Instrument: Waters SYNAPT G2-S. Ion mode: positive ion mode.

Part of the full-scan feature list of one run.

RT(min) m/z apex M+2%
0.38 149.9402 4.2e3 -
0.38 133.9270 3.9e3 -
0.38 128.9507 3.8e3 -
0.38 373.0449 3.7e3 -
0.38 389.5744 3.4e3 -
0.38 139.9879 3.1e3 -
0.38 541.0376 3.1e3 -
0.38 107.0493 3.0e3 -
0.38 497.0680 2.9e3 -
0.38 487.0785 2.7e3 -
0.38 593.0935 2.6e3 -
0.38 537.0048 2.6e3 -
0.38 390.5107 2.5e3 -
0.38 210.0374 2.4e3 -
0.38 263.0790 2.4e3 -
0.38 210.0785 2.4e3 -
0.38 399.1304 2.2e3 -
0.38 141.9586 2.2e3 -
0.38 341.1131 2.1e3 -
0.38 339.0829 2.0e3 -
0.38 417.1443 1.9e3 -
0.38 401.1132 1.9e3 -
0.38 154.9904 1.9e3 -
0.38 196.0755 1.7e3 -
0.38 409.1167 1.7e3 -
0.38 451.1246 1.6e3 -
0.38 97.9687 1.6e3 -
0.38 503.1927 1.6e3 -
0.38 411.8012 1.6e3 -
0.38 390.7027 1.6e3 -
0.38 311.1019 1.6e3 -
0.38 111.9683 1.5e3 -
0.38 511.0271 1.5e3 -
0.38 162.0549 1.5e3 -
0.38 390.5544 1.5e3 -
0.38 200.0935 1.4e3 -
0.38 90.9031 1.4e3 -
0.38 98.9614 1.4e3 -
0.38 505.1173 1.4e3 -
0.38 172.9561 1.4e3 -
